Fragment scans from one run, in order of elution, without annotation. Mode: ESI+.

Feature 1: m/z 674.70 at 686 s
135.00 ... 84
148.00 ... 84
151.13 ... 110
158.97 ... 108
194.16 ... 80
200.95 ... 102
226.95 ... 252
287.95 ... 122
294.93 ... 86
321.20 ... 97
336.92 ... 206
352.91 ... 86
363.93 ... 80
377.39 ... 97
404.91 ... 104
430.91 ... 148
437.46 ... 80
493.02 ... 86
502.48 ... 84
540.88 ... 137
566.90 ... 69
570.85 ... 86
611.45 ... 108
636.90 ... 84
641.45 ... 99
642.93 ... 86
644.38 ... 80
670.48 ... 97
670.99 ... 106
671.61 ... 64
672.51 ... 212
672.63 ... 133
672.93 ... 113
674.36 ... 97
674.64 ... 999
674.81 ... 86

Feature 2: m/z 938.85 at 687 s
81.61 ... 86
158.96 ... 342
167.62 ... 107
175.97 ... 97
226.95 ... 999
278.17 ... 107
279.19 ... 90
313.00 ... 92
362.93 ... 288
366.91 ... 105
378.89 ... 88
392.87 ... 97
430.92 ... 133
431.18 ... 86
441.19 ... 84
464.89 ... 90
487.37 ... 86
488.94 ... 142
494.57 ... 153
495.56 ... 105
498.91 ... 150
592.52 ... 90
627.27 ... 105
634.68 ... 99
634.87 ... 140
635.89 ... 99
666.79 ... 90
670.31 ... 107
675.65 ... 99
694.82 ... 90
702.86 ... 208
746.91 ... 88
770.84 ... 264
802.82 ... 90
857.59 ... 97
905.86 ... 92

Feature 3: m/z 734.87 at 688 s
88.55 ... 80
90.98 ... 91
140.14 ... 86
158.97 ... 198
226.95 ... 999
227.95 ... 69
242.92 ... 65
254.88 ... 82
296.94 ... 73
324.86 ... 65
339.05 ... 65
347.80 ... 67
362.92 ... 89
430.92 ... 220
439.50 ... 82
448.02 ... 67
453.50 ... 84
495.57 ... 67
498.90 ... 202
522.59 ... 75
524.62 ... 73
550.47 ... 67
566.88 ... 100
567.41 ... 76
597.83 ... 71
634.88 ... 129
652.86 ... 75
663.45 ... 75
670.48 ... 69
698.49 ... 162
698.97 ... 164
699.49 ... 135
699.98 ... 75
731.58 ... 67
732.82 ... 169
734.56 ... 107

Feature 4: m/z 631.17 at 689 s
77.59 ... 83
102.50 ... 81
135.00 ... 83
158.97 ... 197
169.68 ... 111
181.08 ... 77
200.95 ... 83
226.95 ... 999
227.96 ... 91
289.24 ... 103
318.02 ... 85
358.96 ... 93
362.93 ... 729
362.98 ... 91
363.93 ... 87
369.25 ... 99
375.82 ... 109
376.20 ... 93
395.28 ... 97
430.92 ... 522
464.52 ... 93
489.06 ... 85
496.38 ... 85
498.90 ... 209
534.59 ... 99
555.58 ... 79
558.45 ... 89
560.43 ... 79
577.35 ... 87
585.39 ... 81
609.38 ... 79
627.60 ... 91
628.90 ... 135
628.95 ... 85
631.12 ... 266
631.19 ... 97

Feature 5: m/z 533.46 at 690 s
146.21 ... 62
155.48 ... 51
158.96 ... 65
201.08 ... 49
205.09 ... 44
213.09 ... 52
226.95 ... 393
252.22 ... 59
253.15 ... 56
265.98 ... 44
268.29 ... 47
270.32 ... 47
281.15 ... 59
283.82 ... 55
295.13 ... 59
298.97 ... 52
301.21 ... 51
322.97 ... 44
323.88 ... 64
363.93 ... 47
369.20 ... 44
399.13 ... 46
430.92 ... 161
471.79 ... 55
472.49 ... 60
489.81 ... 46
496.35 ... 46
496.81 ... 60
530.53 ... 74
531.13 ... 52
531.36 ... 56
531.40 ... 84
531.48 ... 49
531.59 ... 49
533.35 ... 124
533.41 ... 999

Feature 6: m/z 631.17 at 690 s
89.97 ... 95
93.07 ... 76
94.16 ... 74
115.98 ... 102
135.00 ... 83
153.02 ... 129
158.96 ... 564
162.94 ... 95
208.15 ... 95
214.15 ... 134
226.95 ... 999
242.82 ... 79
275.10 ... 95
339.35 ... 83
357.15 ... 95
359.20 ... 79
362.93 ... 482
430.91 ... 728
431.91 ... 106
434.89 ... 89
496.87 ... 76
498.90 ... 331
534.41 ... 78
536.59 ... 100
539.89 ... 78
553.47 ... 112
566.89 ... 115
586.96 ... 79
598.40 ... 85
628.47 ... 78
628.90 ... 165
629.39 ... 146
629.61 ... 76
631.12 ... 102
631.40 ... 78
631.45 ... 138

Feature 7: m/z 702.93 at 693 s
51.74 ... 44
105.07 ... 43
147.12 ... 84
158.96 ... 207
159.12 ... 50
165.60 ... 50
194.49 ... 48
200.95 ... 43
226.95 ... 569
258.13 ... 49
289.10 ... 72
290.10 ... 45
294.94 ... 100
321.07 ... 52
345.16 ... 194
346.17 ... 56
361.14 ... 74
362.93 ... 407
401.23 ... 97
417.20 ... 64
430.91 ... 999
431.91 ... 128
432.92 ... 121
498.90 ... 288
499.90 ... 66
566.89 ... 103
634.87 ... 84
698.49 ... 46
698.92 ... 54
698.98 ... 370
699.48 ... 283
699.99 ... 160
701.00 ... 62
702.54 ... 53
702.86 ... 45
702.94 ... 46

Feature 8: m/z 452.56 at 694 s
96.35 ... 46
161.10 ... 47
180.98 ... 48
187.03 ... 62
188.04 ... 49
226.25 ... 51
228.26 ... 89
243.28 ... 57
320.95 ... 58
352.36 ... 70
371.17 ... 47
386.18 ... 53
386.98 ... 54
409.70 ... 60
429.23 ... 59
450.20 ... 64
450.39 ... 76
452.36 ... 49
452.52 ... 999
452.59 ... 62
452.82 ... 44

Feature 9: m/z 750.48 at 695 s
693.35 ... 34
709.38 ... 999
710.38 ... 447
711.38 ... 514
712.38 ... 176
713.39 ... 32

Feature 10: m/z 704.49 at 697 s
133.10 ... 67
147.12 ... 77
147.82 ... 100
158.96 ... 293
164.50 ... 73
226.95 ... 609
267.09 ... 113
289.10 ... 237
290.10 ... 112
291.10 ... 69
292.02 ... 67
294.94 ... 97
324.09 ... 85
345.16 ... 591
346.16 ... 154
348.08 ... 91
361.14 ... 90
362.93 ... 327
363.92 ... 92
368.81 ... 70
401.22 ... 154
402.23 ... 95
417.20 ... 85
418.21 ... 87
430.91 ... 999
431.93 ... 153
498.90 ... 191
566.89 ... 109
669.45 ... 74
671.01 ... 69
699.98 ... 73
700.52 ... 69
701.41 ... 104
702.44 ... 83
702.62 ... 69
704.43 ... 623

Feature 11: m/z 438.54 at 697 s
226.95 ... 48
232.98 ... 42
304.98 ... 37
308.94 ... 40
321.87 ... 42
357.14 ... 47
371.17 ... 138
372.16 ... 54
400.97 ... 63
403.23 ... 71
412.18 ... 42
438.23 ... 106
438.30 ... 49
438.50 ... 999

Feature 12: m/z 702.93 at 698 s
147.12 ... 198
148.95 ... 55
158.96 ... 438
160.97 ... 65
161.14 ... 56
165.67 ... 70
226.95 ... 999
228.95 ... 58
247.06 ... 62
251.12 ... 91
289.10 ... 185
294.93 ... 154
298.58 ... 59
345.16 ... 415
346.16 ... 72
361.14 ... 90
362.92 ... 201
401.22 ... 175
402.22 ... 86
417.19 ... 167
418.21 ... 62
430.92 ... 766
431.06 ... 64
431.91 ... 116
432.92 ... 85
498.90 ... 171
566.89 ... 185
684.95 ... 56
698.99 ... 176
699.33 ... 60
699.49 ... 126
699.74 ... 66
700.00 ... 115
700.50 ... 61
701.39 ... 83
702.63 ... 65

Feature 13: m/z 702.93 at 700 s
135.27 ... 44
143.87 ... 49
147.12 ... 44
158.96 ... 359
226.95 ... 820
227.96 ... 72
289.10 ... 98
290.10 ... 75
292.01 ... 44
294.94 ... 55
313.23 ... 51
345.16 ... 268
346.17 ... 127
361.13 ... 61
362.93 ... 387
363.93 ... 129
379.15 ... 48
401.22 ... 85
417.20 ... 69
430.91 ... 999
431.92 ... 80
432.15 ... 46
432.91 ... 53
448.25 ... 46
498.90 ... 398
501.92 ... 45
566.89 ... 163
566.95 ... 70
634.88 ... 89
635.88 ... 49
698.48 ... 61
698.99 ... 158
699.49 ... 205
699.99 ... 44
700.61 ... 46
701.39 ... 57

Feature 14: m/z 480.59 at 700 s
46.90 ... 53
125.13 ... 54
156.99 ... 43
158.97 ... 56
210.19 ... 58
226.95 ... 56
229.27 ... 56
232.14 ... 54
242.27 ... 49
256.29 ... 67
324.61 ... 59
346.98 ... 49
371.16 ... 56
398.98 ... 49
407.73 ... 51
411.01 ... 57
414.27 ... 47
414.37 ... 57
415.01 ... 56
424.73 ... 54
441.31 ... 32
462.52 ... 54
478.51 ... 46
480.33 ... 51
480.41 ... 51
480.55 ... 999

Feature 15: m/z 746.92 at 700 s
693.35 ... 35
709.38 ... 999
710.38 ... 309
711.38 ... 180
746.85 ... 21

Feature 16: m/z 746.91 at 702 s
693.35 ... 27
709.38 ... 999
710.39 ... 257
711.38 ... 152
746.84 ... 24

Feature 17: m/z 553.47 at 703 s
87.89 ... 97
135.05 ... 83
158.96 ... 89
200.95 ... 121
216.92 ... 135
226.25 ... 87
226.95 ... 218
227.96 ... 91
268.96 ... 103
294.94 ... 91
321.27 ... 85
352.90 ... 131
420.89 ... 129
488.48 ... 93
508.54 ... 226
509.55 ... 319
511.30 ... 123
524.36 ... 113
530.84 ... 87
534.56 ... 107
535.57 ... 87
539.56 ... 91
550.40 ... 79
550.57 ... 147
550.59 ... 101
550.63 ... 305
551.36 ... 236
551.48 ... 81
551.63 ... 109
551.83 ... 91
553.38 ... 749
553.43 ... 999

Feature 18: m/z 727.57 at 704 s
129.05 ... 82
150.29 ... 110
158.96 ... 154
197.22 ... 91
218.93 ... 87
226.95 ... 91
227.96 ... 74
252.13 ... 91
324.93 ... 72
362.93 ... 167
388.84 ... 78
420.90 ... 89
430.91 ... 137
453.16 ... 91
461.03 ... 104
521.15 ... 78
557.18 ... 76
558.88 ... 78
582.11 ... 98
592.90 ... 89
660.77 ... 76
660.95 ... 72
671.26 ... 119
678.75 ... 72
685.27 ... 80
685.43 ... 999
686.11 ... 78
686.44 ... 601
688.45 ... 87
714.78 ... 93
723.45 ... 85
724.97 ... 85
725.02 ... 74
725.52 ... 72
725.59 ... 76
727.50 ... 260

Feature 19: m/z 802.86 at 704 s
90.98 ... 86
140.10 ... 63
158.96 ... 169
171.87 ... 71
218.92 ... 93
226.95 ... 999
227.96 ... 64
242.93 ... 63
243.94 ... 69
258.28 ... 68
294.94 ... 156
362.93 ... 212
404.29 ... 66
417.39 ... 68
418.37 ... 76
430.91 ... 500
465.20 ... 64
475.42 ... 63
498.90 ... 295
499.91 ... 63
522.58 ... 63
523.62 ... 75
531.97 ... 64
556.16 ... 66
556.85 ... 85
566.89 ... 113
570.07 ... 75
625.32 ... 64
634.85 ... 63
669.46 ... 73
686.53 ... 68
697.54 ... 80
702.86 ... 81
734.84 ... 68
802.82 ... 81
803.09 ... 69

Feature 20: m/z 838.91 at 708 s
55.96 ... 58
158.96 ... 168
220.53 ... 60
226.88 ... 58
226.95 ... 999
280.19 ... 61
332.23 ... 60
346.95 ... 63
362.93 ... 392
369.16 ... 73
371.17 ... 64
425.14 ... 77
430.91 ... 284
431.92 ... 88
432.93 ... 63
437.20 ... 58
460.16 ... 64
498.90 ... 198
498.93 ... 60
524.85 ... 68
566.89 ... 420
587.46 ... 64
634.82 ... 58
634.88 ... 170
658.55 ... 81
702.86 ... 336
703.87 ... 104
704.86 ... 81
708.37 ... 60
770.86 ... 80
794.62 ... 68
809.58 ... 63
837.16 ... 58
838.55 ... 140
838.74 ... 58
839.05 ... 58

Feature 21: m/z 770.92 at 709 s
90.65 ... 77
158.96 ... 215
160.97 ... 64
224.09 ... 52
225.11 ... 58
226.95 ... 999
227.00 ... 55
229.38 ... 59
264.13 ... 59
270.31 ... 56
289.11 ... 58
291.85 ... 58
319.17 ... 71
362.93 ... 299
363.93 ... 101
417.01 ... 81
430.92 ... 431
432.93 ... 68
456.83 ... 56
465.21 ... 62
473.08 ... 110
498.90 ... 521
499.90 ... 97
524.85 ... 51
566.88 ... 266
634.88 ... 226
635.88 ... 60
702.64 ... 51
702.87 ... 106
703.86 ... 94
711.60 ... 56
750.83 ... 52
765.78 ... 77
767.51 ... 56
770.66 ... 72
770.86 ... 85

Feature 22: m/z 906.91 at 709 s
151.98 ... 96
158.96 ... 78
177.66 ... 78
183.21 ... 104
226.79 ... 100
226.95 ... 999
228.96 ... 106
240.97 ... 78
260.29 ... 88
301.18 ... 90
336.92 ... 82
362.93 ... 946
363.93 ... 139
396.43 ... 139
398.44 ... 82
399.21 ... 82
405.11 ... 90
430.91 ... 634
431.91 ... 127
432.94 ... 84
462.88 ... 111
498.90 ... 291
566.90 ... 123
567.89 ... 92
615.91 ... 80
634.88 ... 141
635.89 ... 86
647.55 ... 80
702.87 ... 209
740.21 ... 96
770.85 ... 755
770.99 ... 82
772.84 ... 125
838.88 ... 178
872.82 ... 90
906.82 ... 215

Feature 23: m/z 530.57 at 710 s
46.38 ... 25
85.02 ... 24
90.98 ... 26
158.96 ... 85
180.09 ... 29
182.67 ... 22
193.92 ... 28
226.95 ... 314
256.76 ... 22
258.28 ... 29
294.94 ... 27
315.95 ... 24
325.17 ... 30
338.91 ... 28
362.92 ... 22
369.36 ... 24
404.90 ... 27
426.81 ... 30
441.13 ... 28
465.21 ... 40
466.30 ... 22
472.85 ... 26
497.32 ... 22
511.33 ... 23
527.45 ... 26
528.11 ... 22
528.56 ... 26
530.26 ... 24
530.36 ... 36
530.41 ... 24
530.53 ... 999

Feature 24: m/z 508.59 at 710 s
226.95 ... 76
243.94 ... 25
256.26 ... 139
257.30 ... 24
258.27 ... 22
259.79 ... 27
270.31 ... 24
284.29 ... 114
284.34 ... 32
285.30 ... 33
285.34 ... 20
298.31 ... 29
369.00 ... 22
370.22 ... 22
371.15 ... 24
390.85 ... 24
399.26 ... 22
425.09 ... 31
432.53 ... 25
437.86 ... 24
439.15 ... 24
440.14 ... 23
441.16 ... 25
453.79 ... 24
464.51 ... 24
464.99 ... 21
474.29 ... 23
479.47 ... 22
492.55 ... 31
505.39 ... 25
506.30 ... 27
506.52 ... 24
506.56 ... 56
508.41 ... 32
508.54 ... 999
508.73 ... 27

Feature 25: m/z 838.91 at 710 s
67.22 ... 52
90.97 ... 52
104.07 ... 55
158.96 ... 187
195.80 ... 44
219.07 ... 52
226.95 ... 999
294.94 ... 45
307.14 ... 50
362.92 ... 202
373.17 ... 52
373.98 ... 50
407.64 ... 45
426.28 ... 54
427.16 ... 58
430.91 ... 274
437.77 ... 49
492.74 ... 52
498.90 ... 68
566.89 ... 294
625.92 ... 46
634.88 ... 150
635.87 ... 77
636.92 ... 58
641.61 ... 45
669.17 ... 50
687.16 ... 53
693.81 ... 47
702.86 ... 214
703.85 ... 72
704.86 ... 67
770.85 ... 103
772.78 ... 50
795.53 ... 60
798.53 ... 51
838.83 ... 62

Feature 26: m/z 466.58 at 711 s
57.01 ... 13
105.31 ... 15
149.02 ... 15
158.97 ... 15
185.13 ... 13
197.09 ... 12
214.25 ... 13
222.15 ... 11
226.26 ... 15
226.95 ... 20
235.39 ... 14
241.08 ... 11
242.28 ... 31
244.99 ... 16
263.13 ... 10
270.31 ... 11
275.25 ... 11
278.69 ... 13
286.40 ... 14
288.80 ... 12
293.01 ... 12
345.38 ... 12
358.16 ... 12
365.21 ... 14
366.99 ... 14
399.18 ... 12
424.96 ... 12
430.90 ... 14
446.22 ... 11
457.01 ... 12
463.28 ... 12
464.28 ... 28
464.53 ... 22
466.31 ... 30
466.53 ... 999
466.82 ... 20

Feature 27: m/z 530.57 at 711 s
132.99 ... 55
158.96 ... 97
226.95 ... 266
227.95 ... 61
255.97 ... 59
294.94 ... 37
336.43 ... 50
361.30 ... 46
362.92 ... 128
363.15 ... 50
427.53 ... 57
430.91 ... 37
439.87 ... 52
456.30 ... 49
488.47 ... 52
521.37 ... 57
527.40 ... 57
527.44 ... 57
527.54 ... 50
528.55 ... 99
530.37 ... 46
530.53 ... 999

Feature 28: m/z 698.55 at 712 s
97.50 ... 67
114.45 ... 80
122.87 ... 66
135.01 ... 61
158.96 ... 158
181.17 ... 70
226.95 ... 999
263.13 ... 60
292.98 ... 63
294.93 ... 113
311.29 ... 97
336.92 ... 60
362.93 ... 280
394.16 ... 72
430.91 ... 392
431.92 ... 120
465.20 ... 64
498.90 ... 83
563.38 ... 67
566.89 ... 323
630.91 ... 63
634.87 ... 92
652.64 ... 63
653.67 ... 61
659.27 ... 60
662.92 ... 60
669.45 ... 81
683.56 ... 63
691.14 ... 87
694.98 ... 66
695.51 ... 120
695.63 ... 95
696.53 ... 78
696.64 ... 92
698.37 ... 70
698.49 ... 398

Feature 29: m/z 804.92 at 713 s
146.11 ... 93
158.96 ... 180
181.75 ... 67
191.69 ... 80
207.95 ... 67
209.04 ... 89
216.93 ... 93
226.95 ... 999
227.97 ... 56
228.95 ... 65
265.96 ... 69
294.94 ... 89
301.18 ... 82
362.93 ... 559
425.15 ... 75
430.91 ... 147
464.82 ... 73
495.58 ... 60
498.90 ... 169
510.14 ... 69
515.89 ... 64
522.59 ... 64
531.86 ... 64
532.40 ... 73
551.01 ... 78
566.89 ... 171
575.12 ... 65
634.88 ... 153
635.88 ... 56
666.81 ... 45
672.48 ... 73
674.63 ... 51
702.85 ... 76
800.67 ... 45
802.58 ... 55
805.19 ... 71

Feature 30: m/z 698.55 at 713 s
61.60 ... 96
94.14 ... 75
158.96 ... 362
183.16 ... 96
187.08 ... 80
187.33 ... 90
226.95 ... 999
244.96 ... 98
272.60 ... 117
294.94 ... 113
311.30 ... 111
312.30 ... 80
352.85 ... 82
362.93 ... 128
362.98 ... 117
368.39 ... 75
371.16 ... 80
377.17 ... 88
425.88 ... 90
430.91 ... 699
452.11 ... 80
488.77 ... 92
498.90 ... 281
526.35 ... 121
559.84 ... 75
562.11 ... 82
566.88 ... 490
566.94 ... 94
567.44 ... 80
633.49 ... 92
634.87 ... 203
680.37 ... 92
695.24 ... 84
696.53 ... 113
698.48 ... 484
698.87 ... 96

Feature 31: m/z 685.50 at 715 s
112.30 ... 52
119.08 ... 55
154.30 ... 47
158.96 ... 76
174.94 ... 51
176.11 ... 62
200.95 ... 47
213.20 ... 47
216.92 ... 52
226.95 ... 213
227.95 ... 66
242.93 ... 66
243.94 ... 47
306.34 ... 69
336.92 ... 50
352.89 ... 50
362.40 ... 47
362.93 ... 96
363.93 ... 58
430.91 ... 89
432.93 ... 75
445.13 ... 49
447.90 ... 50
511.13 ... 51
548.98 ... 47
552.01 ... 47
566.88 ... 66
615.46 ... 49
642.37 ... 51
673.98 ... 50
682.69 ... 49
683.42 ... 54
683.68 ... 50
683.74 ... 54
685.23 ... 50
685.44 ... 999

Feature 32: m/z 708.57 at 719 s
138.80 ... 57
158.96 ... 77
226.95 ... 94
265.96 ... 54
295.23 ... 73
296.95 ... 53
362.92 ... 60
365.18 ... 49
371.16 ... 58
372.17 ... 53
375.27 ... 49
404.99 ... 49
427.04 ... 55
439.20 ... 441
440.21 ... 142
447.90 ... 61
495.27 ... 934
496.27 ... 439
497.27 ... 79
508.13 ... 54
514.10 ... 56
551.33 ... 496
552.33 ... 157
553.33 ... 74
607.39 ... 282
609.40 ... 85
663.46 ... 836
663.63 ... 65
664.45 ... 375
664.55 ... 55
669.47 ... 57
684.24 ... 65
690.51 ... 55
705.45 ... 87
706.48 ... 82
708.51 ... 999

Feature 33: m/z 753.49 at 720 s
74.15 ... 55
92.99 ... 54
158.99 ... 62
226.98 ... 77
235.16 ... 48
243.97 ... 62
294.98 ... 48
334.14 ... 55
334.40 ... 48
339.05 ... 48
438.29 ... 57
455.21 ... 81
515.97 ... 53
531.42 ... 46
532.34 ... 52
541.03 ... 46
548.27 ... 55
599.88 ... 54
685.54 ... 999
685.86 ... 46
685.96 ... 54
686.54 ... 757
686.66 ... 44
687.55 ... 164
688.57 ... 52
693.45 ... 107
694.45 ... 48
695.45 ... 125
695.53 ... 44
709.49 ... 615
710.49 ... 582
711.49 ... 568
712.49 ... 171
713.50 ... 73
750.62 ... 82
753.54 ... 132

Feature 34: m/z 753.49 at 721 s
94.06 ... 46
106.96 ... 33
173.16 ... 34
217.08 ... 36
226.99 ... 108
330.40 ... 38
335.94 ... 43
362.98 ... 71
388.91 ... 33
405.13 ... 34
419.30 ... 35
430.97 ... 33
456.95 ... 39
540.97 ... 35
553.49 ... 38
655.44 ... 37
663.56 ... 60
667.63 ... 41
685.54 ... 999
686.55 ... 581
687.54 ... 111
687.65 ... 33
688.54 ... 52
688.60 ... 40
694.45 ... 61
695.45 ... 38
709.49 ... 444
710.49 ... 289
711.49 ... 232
712.49 ... 66
713.48 ... 51
726.71 ... 37
728.10 ... 40
729.60 ... 37
749.61 ... 43
753.54 ... 104

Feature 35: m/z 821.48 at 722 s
71.92 ... 47
135.00 ... 60
156.16 ... 60
157.12 ... 97
158.99 ... 71
161.13 ... 66
162.15 ... 45
163.15 ... 61
174.11 ... 66
215.63 ... 51
216.95 ... 47
226.99 ... 158
227.99 ... 45
326.41 ... 45
362.98 ... 109
447.97 ... 47
489.41 ... 46
494.65 ... 55
497.40 ... 51
539.37 ... 49
550.27 ... 64
566.98 ... 47
570.95 ... 69
583.26 ... 50
683.03 ... 56
685.54 ... 999
686.55 ... 668
687.07 ... 51
687.55 ... 143
687.67 ... 60
688.56 ... 51
752.62 ... 49
817.64 ... 94
819.72 ... 46
821.54 ... 47
821.73 ... 90

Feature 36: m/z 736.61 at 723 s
120.99 ... 76
158.96 ... 363
163.11 ... 103
200.95 ... 74
226.95 ... 999
227.95 ... 86
228.95 ... 94
245.11 ... 80
294.95 ... 74
327.96 ... 98
331.60 ... 76
362.93 ... 197
363.94 ... 76
402.24 ... 80
402.79 ... 115
409.27 ... 80
417.33 ... 74
420.83 ... 101
423.12 ... 74
430.91 ... 150
431.92 ... 213
480.50 ... 88
487.40 ... 82
497.77 ... 98
498.90 ... 187
499.88 ... 76
565.43 ... 90
566.90 ... 107
568.44 ... 74
597.13 ... 76
600.96 ... 84
607.35 ... 103
634.87 ... 98
664.47 ... 100
733.55 ... 115
736.53 ... 139

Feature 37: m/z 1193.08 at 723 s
226.95 ... 132
227.95 ... 78
292.99 ... 76
320.09 ... 76
331.34 ... 80
362.93 ... 211
398.41 ... 76
430.91 ... 80
435.04 ... 102
437.17 ... 90
498.89 ... 110
511.80 ... 80
513.96 ... 88
515.91 ... 169
523.59 ... 80
527.41 ... 98
528.88 ... 88
533.56 ... 82
552.31 ... 82
623.34 ... 78
652.17 ... 92
685.43 ... 999
686.43 ... 552
687.45 ... 78
687.52 ... 84
688.44 ... 120
770.85 ... 84
804.85 ... 82
860.80 ... 86
867.84 ... 86
910.62 ... 100
1074.73 ... 80
1076.77 ... 78
1078.31 ... 78
1155.77 ... 80
1192.98 ... 231

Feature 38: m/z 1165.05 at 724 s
89.10 ... 65
158.97 ... 62
183.09 ... 68
200.95 ... 89
226.95 ... 273
242.92 ... 65
294.94 ... 81
362.93 ... 205
397.23 ... 71
430.92 ... 188
495.25 ... 64
498.90 ... 148
500.92 ... 83
502.39 ... 114
502.49 ... 86
503.41 ... 105
504.42 ... 64
505.41 ... 77
508.54 ... 154
510.28 ... 67
556.87 ... 90
566.89 ... 81
619.46 ... 65
629.32 ... 72
663.47 ... 133
685.43 ... 999
685.56 ... 75
686.44 ... 495
687.44 ... 135
701.40 ... 129
728.50 ... 71
853.41 ... 64
1002.82 ... 64
1017.27 ... 67
1127.25 ... 64
1164.95 ... 77

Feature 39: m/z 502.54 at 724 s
158.96 ... 32
159.97 ... 25
160.97 ... 21
162.94 ... 19
184.89 ... 38
213.04 ... 30
226.95 ... 171
227.95 ... 53
228.95 ... 22
234.47 ... 19
265.08 ... 20
268.30 ... 28
283.79 ... 22
320.86 ... 62
362.93 ... 22
363.93 ... 22
365.13 ... 19
365.18 ... 19
365.75 ... 30
366.99 ... 24
424.14 ... 22
435.11 ... 25
437.16 ... 21
438.20 ... 22
454.52 ... 20
459.37 ... 22
468.79 ... 22
484.11 ... 26
491.23 ... 23
499.35 ... 26
499.41 ... 22
500.47 ... 21
500.52 ... 96
502.34 ... 32
502.39 ... 22
502.49 ... 999

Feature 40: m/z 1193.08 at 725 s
130.58 ... 68
158.97 ... 154
181.04 ... 85
198.97 ... 68
226.95 ... 309
270.97 ... 68
333.96 ... 70
346.11 ... 76
347.02 ... 78
362.92 ... 241
398.84 ... 95
402.98 ... 114
430.91 ... 146
446.87 ... 163
524.84 ... 70
529.42 ... 76
530.84 ... 102
540.89 ... 95
566.87 ... 85
573.84 ... 76
574.24 ... 118
583.85 ... 72
685.43 ... 999
685.52 ... 76
686.44 ... 485
687.42 ... 174
702.85 ... 70
703.45 ... 82
880.81 ... 78
926.77 ... 89
936.78 ... 72
1056.98 ... 93
1126.73 ... 83
1127.84 ... 83
1161.23 ... 93
1193.10 ... 76

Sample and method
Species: Cyanobacteria
Acquired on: maXis
Preparation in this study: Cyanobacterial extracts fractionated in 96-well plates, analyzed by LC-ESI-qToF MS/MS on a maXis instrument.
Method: LC-ESI-qToF MS/MS, maXis
Dataset: Cyanobacteria
